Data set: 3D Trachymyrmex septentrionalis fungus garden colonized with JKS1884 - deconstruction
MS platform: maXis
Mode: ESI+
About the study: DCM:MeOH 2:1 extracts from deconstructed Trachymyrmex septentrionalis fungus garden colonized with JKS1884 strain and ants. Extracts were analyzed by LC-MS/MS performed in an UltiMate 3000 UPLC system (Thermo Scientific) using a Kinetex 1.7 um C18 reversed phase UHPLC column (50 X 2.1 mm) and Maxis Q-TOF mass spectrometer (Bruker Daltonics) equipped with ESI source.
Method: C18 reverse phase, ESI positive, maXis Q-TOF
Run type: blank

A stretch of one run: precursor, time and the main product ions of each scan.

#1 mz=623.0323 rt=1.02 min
269.9366	51
289.9434	72
290.9265	46
329.9585	37
331.9535	119
351.9584	84
353.9547	58
373.9652	40
393.9717	220
395.9672	47
413.9779	132
415.9727	127
455.9879	179
457.9836	64
475.9937	222
477.9888	345
478.9886	51
540.0068	999
541.0098	116
558.0162	343
559.0232	51
623.0315	946

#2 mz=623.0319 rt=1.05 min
287.9456	47
289.9436	63
290.9269	43
291.9368	43
331.9530	131
351.9597	73
353.9540	39
373.9654	40
393.9695	224
413.9754	165
415.9713	144
455.9879	198
457.9825	64
475.9936	221
477.9880	392
478.9850	44
540.0060	983
541.0094	113
558.0162	331
559.0202	45
623.0322	999

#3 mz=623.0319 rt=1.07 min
269.9374	38
289.9436	52
290.9284	50
291.9400	43
331.9541	123
333.9510	38
351.9607	91
353.9569	47
393.9712	222
395.9669	48
413.9769	141
415.9735	133
455.9882	210
457.9822	63
475.9945	248
477.9895	387
478.9858	46
540.0063	999
541.0093	114
558.0175	332
559.0224	41
623.0317	938

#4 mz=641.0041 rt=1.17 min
147.0117	137
292.9306	137
327.0426	141
347.8768	207
384.9673	123
412.9568	130
445.1245	130
519.9972	125
562.0114	148
602.0242	999
622.0366	223
640.9991	214

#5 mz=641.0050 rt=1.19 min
161.0304	166
208.9649	145
333.1300	164
419.2144	137
533.1457	120
537.2856	133
571.0712	122
601.9536	118
602.0224	999
603.0219	290
641.0062	116

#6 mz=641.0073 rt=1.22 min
208.0631	98
269.1361	109
310.9837	114
317.0187	83
345.9687	118
393.9613	86
425.2915	90
436.9835	81
450.9017	114
582.0153	112
602.0283	999
602.1512	80
603.0136	182
616.9414	81

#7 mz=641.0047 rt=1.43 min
167.9398	91
229.0809	87
254.9381	75
415.0033	77
421.1027	84
458.8819	72
462.9977	72
470.0005	83
509.9779	73
518.0316	100
582.0200	192
602.0248	999
603.0312	285
617.8514	76
638.1856	83
641.0135	218

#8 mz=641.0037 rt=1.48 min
95.0869	65
206.0175	59
238.0320	65
247.1182	47
300.9661	58
302.1507	47
332.9442	54
362.9131	57
382.9709	58
470.7613	63
478.0069	52
484.5729	64
518.0035	73
519.0989	51
539.9734	81
540.0085	94
553.2779	51
579.2223	48
601.9140	47
602.0225	999
603.0353	186
640.9956	180

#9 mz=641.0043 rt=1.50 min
129.0448	140
202.9825	89
219.0150	75
229.0647	75
290.9820	81
304.9974	78
339.9948	103
353.9571	80
390.0879	74
445.1405	81
477.9980	98
499.1059	89
520.0178	155
530.1884	80
535.8046	103
542.0236	81
582.0078	96
602.0259	999
603.0277	250
622.0259	87
637.9688	143
641.0101	242

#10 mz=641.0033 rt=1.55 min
214.0812	58
219.1416	61
224.9736	50
247.0839	71
265.1218	51
290.0044	49
306.8690	80
353.9615	78
357.2253	50
372.9789	50
416.9635	63
418.7831	55
479.9806	49
517.9946	98
520.0170	66
538.0063	71
540.0015	65
565.4941	59
582.0171	108
602.0190	999
603.0441	136
637.9769	49

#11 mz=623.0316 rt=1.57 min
269.9366	47
289.9421	65
290.9255	41
331.9525	113
333.9493	41
351.9598	91
353.9552	51
373.9633	43
393.9697	233
395.9647	45
413.9768	156
415.9721	136
455.9867	196
457.9826	75
475.9932	232
477.9886	397
478.9877	44
540.0060	999
541.0088	115
558.0160	336
559.0200	39
623.0318	912

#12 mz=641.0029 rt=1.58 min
219.0567	90
283.0878	95
284.9917	90
311.9620	95
330.9962	145
337.1990	92
412.0051	106
441.0500	87
488.1455	98
505.0802	129
514.1162	87
518.0048	105
540.0112	113
562.0118	275
582.0308	154
583.1721	108
602.0253	999
603.0262	235
622.0283	108

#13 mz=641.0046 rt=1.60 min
175.0306	46
352.9425	50
394.9580	67
540.0110	79
547.0187	47
601.7571	50
601.9641	99
602.0229	999
603.0186	166
622.0244	47
641.0027	238

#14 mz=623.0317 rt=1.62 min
269.9373	46
287.9469	42
289.9430	74
290.9274	44
331.9537	107
333.9497	43
351.9601	86
353.9537	51
373.9641	44
393.9702	236
395.9679	44
413.9770	153
415.9723	133
455.9860	210
457.9817	66
475.9931	229
477.9889	392
540.0057	999
541.0083	118
558.0168	342
559.0212	44
623.0314	926

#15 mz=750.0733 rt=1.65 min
129.0538	999
130.0605	64
131.0589	36
181.0410	60
205.0208	54
310.9332	36
429.0884	39
444.9153	38
453.1386	37
494.4572	41
602.0133	62
622.0286	108
623.0578	37
644.0085	91
705.7938	36
705.9925	142
706.9915	52

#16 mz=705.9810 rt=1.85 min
132.9956	60
134.0210	49
173.0042	50
219.0200	50
278.0056	51
290.9968	57
318.9933	51
359.2650	52
409.0450	67
454.8871	50
455.1659	50
538.0205	51
562.0016	55
582.0065	122
601.9254	54
602.0235	550
603.0264	81
622.0261	278
644.0034	999
645.0146	281
685.9639	102
705.9899	597

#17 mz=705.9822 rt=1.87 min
124.0356	102
141.0032	52
248.9141	65
367.8674	64
382.9518	52
518.0032	52
540.0111	74
572.0008	71
573.9604	82
582.0085	57
593.9723	68
597.9551	62
602.0228	541
603.0347	83
622.0240	324
639.9564	57
644.0132	999
645.3370	50
646.0309	65
657.9719	74
685.9835	75
705.9772	523

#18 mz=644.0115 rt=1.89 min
223.2040	44
227.9655	49
229.9083	55
269.0044	44
274.9321	60
280.9801	52
347.0295	44
347.0876	47
455.9902	62
502.8269	45
518.0065	61
540.0056	78
542.0016	68
582.0218	127
597.9606	47
602.0239	999
603.0234	116
622.0198	61
637.9686	50
639.9711	80
640.0084	65
644.0087	836

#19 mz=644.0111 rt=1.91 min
125.9945	57
244.9228	55
268.9822	55
271.0811	58
272.9038	57
301.1784	60
332.7058	65
351.9591	75
352.9732	52
404.1030	57
437.9817	63
455.9901	105
518.0015	77
522.0156	99
541.0107	77
582.0112	85
582.9354	52
602.0200	748
603.0401	70
623.0123	56
637.9614	61
644.0140	999

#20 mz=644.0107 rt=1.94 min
146.9976	45
204.9779	43
247.9303	60
331.1814	46
389.9831	43
398.9754	53
405.9965	55
425.0594	44
435.9923	54
455.9753	48
501.9924	51
518.0059	72
539.9963	53
575.9412	45
582.0167	102
602.0234	727
603.0266	142
604.0402	59
617.9624	53
639.0019	45
639.9655	42
644.0112	999

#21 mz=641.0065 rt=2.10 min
178.0158	36
193.0376	39
317.2016	39
350.0678	38
355.0974	36
418.0072	41
455.9819	43
457.9901	39
489.9586	48
518.0023	67
521.9933	46
539.9963	115
563.0117	38
574.5209	43
582.0244	37
602.0257	999
602.8937	39
603.0251	66
603.0576	71
603.9705	37
637.9716	45
640.9994	119

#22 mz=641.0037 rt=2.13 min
183.0342	61
193.0077	33
225.9541	34
246.0748	34
287.9287	39
297.9839	40
310.9691	31
338.9878	37
342.1042	34
387.1988	36
404.6707	30
455.9824	84
517.0081	42
518.0118	33
540.0076	63
562.0087	52
582.0268	44
602.0207	999
603.0289	80
622.0098	35
641.0045	62

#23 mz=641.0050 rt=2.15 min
328.9996	37
330.9185	40
348.0100	40
412.2973	34
455.9865	39
462.2684	36
468.9160	39
518.0046	39
540.0067	73
541.9996	33
562.0112	32
582.0073	85
584.0042	36
602.0232	999
603.0173	174
604.0297	34
619.9960	39
637.9973	39
641.0132	178

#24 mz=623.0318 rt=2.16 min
269.9369	46
289.9428	60
290.9271	42
291.9375	38
329.9600	45
331.9536	111
333.9496	41
351.9606	83
373.9633	45
393.9699	227
395.9663	39
413.9767	157
415.9730	142
455.9872	199
457.9843	56
475.9935	230
477.9891	421
540.0060	999
541.0080	115
558.0175	339
559.0165	44
623.0327	978

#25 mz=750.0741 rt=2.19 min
129.0536	999
173.0222	57
267.1676	71
268.0804	57
314.2469	55
363.0533	57
519.0150	67
540.0013	114
582.0320	68
602.0258	194
622.0168	109
622.9752	67
644.0090	218
645.0319	79
657.9921	55
659.9683	52
705.9805	143
724.0192	72

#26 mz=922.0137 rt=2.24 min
120.9894	42
156.0074	43
299.1927	45
301.1371	138
301.2179	49
491.0558	37
569.4578	54
644.0372	41
677.9843	119
785.3852	39
922.0110	999

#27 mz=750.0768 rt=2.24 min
129.0519	999
149.0162	76
192.0227	55
337.2117	61
393.9665	56
394.9432	63
440.7063	55
514.9686	65
539.9893	78
602.0234	207
622.0223	210
644.0062	98
705.9865	178
723.9832	61

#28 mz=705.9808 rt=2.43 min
356.2115	54
395.9516	71
426.6715	64
429.0392	54
430.9769	65
475.9291	68
549.9535	60
582.0144	76
602.0194	490
602.2874	64
617.8925	63
619.9456	53
622.0335	168
644.0095	999
658.9838	54
685.9766	216
705.9797	519

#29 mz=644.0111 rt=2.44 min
106.0457	67
310.9810	68
313.9449	69
455.9890	217
458.0903	76
477.9323	74
518.0068	78
537.9654	76
540.0020	148
540.9783	96
541.9926	137
562.0349	119
582.0334	86
601.9517	71
602.0228	710
603.0247	115
603.0580	98
616.9885	71
617.9564	94
637.9785	85
639.9907	72
644.0122	999

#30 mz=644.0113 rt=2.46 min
242.0277	69
266.9242	93
270.0093	79
296.9380	80
309.9547	67
331.9651	85
342.8446	71
393.9693	87
449.0314	69
455.9821	151
517.9998	118
519.0117	106
540.0160	115
560.0155	76
581.9426	69
582.0150	237
597.9458	87
602.0246	999
603.0317	177
622.0170	81
639.9768	81
644.0111	957

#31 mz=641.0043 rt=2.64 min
110.0734	36
167.9996	32
332.8804	32
337.1999	51
358.9250	40
374.0482	32
455.9417	32
517.9970	58
540.0031	81
540.9545	45
581.9825	38
582.0265	96
601.9518	105
602.0225	999
603.0295	216
604.0432	63
638.0251	36
641.0077	121

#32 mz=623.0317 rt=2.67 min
269.9366	44
287.9467	46
289.9441	67
290.9278	46
331.9539	126
333.9480	41
351.9583	89
353.9543	50
373.9642	49
393.9701	233
395.9679	44
413.9767	148
415.9725	137
455.9871	205
457.9814	68
475.9931	228
477.9887	395
540.0056	999
541.0073	117
558.0163	331
559.0194	43
623.0323	896

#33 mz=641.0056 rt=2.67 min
129.1018	44
216.7514	34
221.0357	37
247.0148	34
247.0487	41
310.9981	31
312.0625	30
314.9718	30
337.2048	31
453.9856	40
456.0113	33
479.0532	46
480.3079	31
491.9084	33
518.0168	36
519.9988	48
540.0064	52
582.0059	52
602.0211	999
603.0352	221
622.0278	31
641.0039	124

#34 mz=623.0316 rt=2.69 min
269.9355	41
287.9474	43
289.9437	66
290.9277	40
291.9384	45
331.9531	129
351.9589	84
353.9564	49
373.9639	39
393.9693	227
395.9673	48
413.9763	142
415.9711	131
455.9873	186
457.9830	65
475.9931	235
477.9893	378
478.9875	41
540.0064	999
541.0091	120
558.0169	333
623.0327	901

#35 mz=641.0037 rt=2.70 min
194.1185	38
231.1042	33
325.0397	45
334.2295	34
371.9884	55
409.8747	44
450.0138	40
457.9843	38
476.9989	36
477.9867	44
540.0263	38
541.0330	51
582.0090	135
599.9820	45
602.0184	999
603.0240	245

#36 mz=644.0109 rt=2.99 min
336.0443	57
339.1947	59
378.9529	57
385.9487	65
393.9698	55
457.9773	69
498.0008	100
518.0150	97
538.0222	77
540.0071	113
541.9975	79
562.0279	69
582.0243	117
583.0282	61
601.9158	59
602.0229	999
603.0296	206
617.9621	62
637.9796	138
639.9666	122
641.0361	58
644.0176	518

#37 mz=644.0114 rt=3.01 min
118.0034	47
125.9901	53
186.9616	48
192.9722	47
194.9216	47
309.9444	53
317.1631	48
371.9684	94
393.9643	78
416.8893	51
439.9559	56
518.0058	126
542.0012	55
562.0037	50
582.0103	100
582.0510	87
602.0245	999
603.0245	237
604.0251	80
619.9426	50
637.9719	89
644.0112	662

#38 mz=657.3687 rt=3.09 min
169.0246	56
172.9998	60
179.0312	65
230.1148	152
242.1221	55
244.0762	62
310.1170	60
337.2102	78
396.1257	61
414.2130	60
415.0886	52
480.1005	53
481.2047	57
601.9825	104
602.0240	101
622.0181	59
623.0452	67
657.3702	999

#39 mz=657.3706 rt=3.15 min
161.0769	62
187.1062	100
211.9382	62
224.9759	61
233.0254	55
243.1365	66
249.1370	70
254.1777	61
261.0238	64
347.0356	55
355.2107	60
372.2240	67
405.1178	56
473.0886	61
538.0406	64
542.0144	57
568.1941	54
578.2893	64
592.2145	54
602.0281	109
655.3636	61
657.3677	999

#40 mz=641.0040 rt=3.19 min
168.0098	45
230.1083	30
259.1207	33
265.1240	37
290.1300	36
385.2215	31
406.0696	29
453.9991	30
462.9669	30
501.9982	51
518.0006	37
538.0206	38
540.0145	87
543.0222	33
581.9800	35
582.0220	60
601.9138	37
602.0239	999
603.0414	191
604.0403	32
622.0321	37
640.9975	85

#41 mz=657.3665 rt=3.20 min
125.0801	46
126.9547	41
129.0258	51
145.0994	44
188.0276	54
201.1279	42
233.0832	42
248.0741	36
285.1953	41
286.1039	37
308.1247	36
312.1025	37
337.2055	37
379.1490	60
395.1955	42
400.1691	41
451.1465	41
469.4714	40
471.0440	39
549.1414	38
602.0208	87
657.3688	999

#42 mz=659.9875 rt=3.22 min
101.0694	58
123.0402	59
191.0628	68
199.1105	64
211.1374	55
216.1485	56
237.1725	61
247.0845	57
255.1090	58
461.1750	55
492.1894	56
518.0173	103
540.0071	63
575.6985	74
582.0071	69
602.0131	309
603.0323	92
622.0275	81
641.0204	67
641.5121	70
657.3685	999
658.3705	401

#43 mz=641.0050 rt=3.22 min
157.1331	48
165.1021	33
188.0139	58
213.0847	34
227.1779	37
229.1168	45
274.0984	34
303.0211	40
337.1962	39
375.1294	42
521.2603	44
531.0537	44
538.0197	52
540.0013	169
582.0195	82
583.0244	37
601.7410	38
602.0250	999
603.0221	216
604.0355	51
622.0198	51
638.0319	38

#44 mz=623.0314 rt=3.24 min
287.9459	49
289.9424	66
290.9277	47
291.9375	40
329.9578	42
331.9528	112
333.9464	40
351.9590	98
353.9555	50
393.9699	215
395.9659	40
413.9764	129
415.9720	128
455.9876	201
457.9837	61
475.9920	233
477.9887	375
478.9851	43
540.0054	999
541.0084	121
558.0162	330
623.0317	930

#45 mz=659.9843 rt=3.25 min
120.0841	52
129.1038	57
143.1219	48
148.0697	48
171.1492	44
179.0201	50
211.0947	53
275.1629	52
325.1283	60
333.0367	40
369.1741	58
394.1042	42
512.2980	41
530.1875	42
571.2684	45
582.0038	63
602.0319	218
642.0160	44
642.9824	54
657.3716	999
658.3776	395
659.9882	76

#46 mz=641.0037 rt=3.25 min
163.0860	43
248.0229	39
298.1784	57
381.0318	39
421.0008	41
433.1724	46
442.2280	47
455.9823	54
507.2409	41
540.0024	81
541.9882	54
582.0101	61
602.0224	999
602.8683	42
603.0294	169
604.0110	45
620.2252	40
622.0300	63
630.9879	39
637.9650	51
639.3450	52
641.0115	200

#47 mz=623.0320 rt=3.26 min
287.9469	43
289.9413	60
290.9290	39
329.9573	38
331.9535	114
351.9596	79
353.9546	54
373.9640	48
393.9696	218
395.9666	40
413.9755	145
415.9717	140
455.9864	216
457.9819	64
475.9935	244
477.9893	434
478.9867	55
540.0060	985
541.0090	118
558.0167	343
559.0226	41
623.0319	999

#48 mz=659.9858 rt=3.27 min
111.0813	56
133.0845	56
136.0724	64
155.1233	50
166.0022	59
187.1063	65
213.0165	48
262.1000	45
275.1062	50
285.0960	59
305.1671	57
362.0281	44
379.1614	45
413.1029	48
472.0780	54
543.2446	53
601.1496	51
602.0262	138
622.0259	77
657.3687	999
658.3757	469
659.9805	67

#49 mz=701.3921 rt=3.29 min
155.0810	35
177.1058	38
195.0849	28
199.0760	30
215.0506	35
224.1719	36
225.0470	28
227.1119	37
237.0252	34
258.1387	37
265.1506	28
277.9583	34
370.1904	34
410.9936	29
414.0705	33
456.2115	28
482.1579	31
643.9443	28
644.0128	271
659.9401	31
697.9995	32
701.3948	999

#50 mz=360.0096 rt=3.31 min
102.0901	409
127.0793	255
133.0849	999
147.0830	295
155.0161	290
173.0854	246
183.1463	290
188.1178	343
199.0571	246
207.1388	379
212.1155	330
218.1020	348
237.0784	431
239.0607	277
246.1585	326
251.0782	374
270.9462	339
276.9489	251
277.0981	286
290.1418	251
309.1061	475
320.2143	418

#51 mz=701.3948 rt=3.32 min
97.0667	27
112.9967	26
195.0743	29
202.1158	25
209.1066	29
213.1726	25
235.1073	38
250.0481	25
265.1428	40
272.1515	25
331.2063	36
407.0390	24
465.3300	23
477.1690	29
529.0250	27
577.9087	25
582.0177	51
602.0141	37
640.9974	27
644.0154	157
661.0024	27
701.3967	999

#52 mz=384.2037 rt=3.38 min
133.0984	282
135.1107	304
137.0993	299
177.1164	603
196.0833	286
202.1106	431
219.0866	396
229.1073	286
247.0958	334
249.1438	330
277.0916	334
282.1940	361
296.0518	357
298.9888	299
331.2178	405
343.2088	290
354.1911	339
356.0772	308
366.1859	396
368.1305	343
382.2053	405
384.2033	999

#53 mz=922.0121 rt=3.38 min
154.0876	37
181.9654	33
191.0214	31
193.1034	34
201.1010	40
237.0661	42
250.9377	45
301.1443	119
318.1724	39
338.9658	35
393.0854	48
422.1700	33
448.2250	34
506.9604	34
549.1212	31
644.0209	48
654.1632	34
700.2300	36
782.1001	46
789.9856	41
884.5839	33
922.0119	999

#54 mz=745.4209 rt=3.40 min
129.1047	106
135.0944	58
171.0770	55
181.1145	49
187.1411	54
188.1526	56
201.1176	80
215.0058	48
245.0778	51
276.1046	52
326.1606	55
355.2238	48
373.0566	46
384.0450	84
417.2467	47
466.2390	51
487.9032	48
558.0148	86
602.0274	66
622.0276	188
727.5619	54
745.4175	999

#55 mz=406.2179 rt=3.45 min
133.0833	663
177.1174	512
191.0343	378
216.1102	277
222.1350	273
232.9417	285
238.0892	344
251.0899	252
255.1633	269
270.9237	285
275.1530	315
279.1552	353
283.0944	290
283.1700	306
292.1600	294
318.8920	281
337.2082	399
341.2347	390
347.1746	315
382.1610	252
389.1664	273
406.2164	999

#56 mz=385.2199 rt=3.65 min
102.0949	62
131.0548	97
139.0385	72
145.0492	156
158.1570	65
161.0942	64
185.1336	79
187.0911	63
193.0861	70
195.0660	115
196.0480	67
201.0867	80
202.1061	210
225.0201	77
229.0720	62
277.1390	85
285.0392	71
291.9424	78
317.0385	62
325.0619	71
330.1750	76
385.2194	999

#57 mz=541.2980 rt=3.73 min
111.0841	47
163.0853	39
165.0521	37
177.0504	44
193.1217	37
199.1873	37
207.0006	65
217.0348	35
229.0654	42
230.1349	40
233.0754	47
252.1192	37
259.1111	36
261.0975	36
290.1032	37
340.1562	43
368.9597	38
381.2318	36
419.0120	44
487.2125	35
497.2123	34
541.2985	999

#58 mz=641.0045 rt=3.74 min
119.0884	73
141.9964	54
196.9665	54
205.0962	54
220.0511	71
238.1209	66
267.1848	75
275.0491	64
311.2074	59
359.0244	58
385.2181	61
399.2106	68
454.8713	71
455.9929	54
464.9942	60
517.9848	61
582.0218	74
602.0247	999
603.0328	237
624.3801	60
637.9095	61
638.1337	69

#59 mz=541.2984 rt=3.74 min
95.0831	36
109.0372	31
111.0783	38
123.0429	30
149.9976	29
157.1324	36
168.0092	35
173.0411	33
185.0372	31
189.1020	41
237.0833	30
261.1078	32
265.1503	35
279.0171	29
284.0161	31
294.0297	30
299.1980	29
339.2428	33
351.6864	36
360.1193	33
539.2678	39
541.2972	999

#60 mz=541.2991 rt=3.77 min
112.0806	53
120.0433	26
127.0835	26
157.1329	23
159.0423	26
174.0844	27
187.1121	30
191.0174	26
220.1141	24
265.8973	25
297.0787	27
305.2175	23
315.1328	24
320.1191	24
331.0072	24
381.2397	29
423.1784	23
480.4780	27
497.1304	24
505.8655	23
539.2847	44
541.2970	999

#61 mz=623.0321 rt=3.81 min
269.9372	42
287.9483	39
289.9440	63
290.9280	39
291.9366	37
331.9532	120
351.9593	86
353.9576	40
393.9698	206
395.9646	42
413.9751	134
415.9736	130
455.9874	190
457.9833	59
475.9934	231
477.9890	374
478.9886	45
540.0058	999
541.0088	100
558.0163	330
559.0195	39
623.0320	928

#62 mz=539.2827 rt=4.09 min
95.0884	55
100.0369	46
107.0516	57
112.1101	50
136.0885	46
202.1145	48
221.1037	45
231.0364	49
270.1355	47
277.1412	68
281.1060	53
281.1681	59
295.1078	58
297.1151	46
305.1368	49
314.0947	50
318.9584	54
416.9666	48
483.0831	48
537.2606	62
537.3163	64
539.2817	999

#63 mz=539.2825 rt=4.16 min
105.0720	48
111.0792	65
123.0795	79
136.0446	43
136.0835	48
189.0400	50
204.0376	43
223.0953	55
227.1355	80
231.1748	51
250.1735	53
253.0551	56
255.0413	42
269.0157	47
297.0939	44
299.1114	43
299.1579	47
311.0582	43
338.1631	45
537.0756	50
537.3060	129
539.2817	999
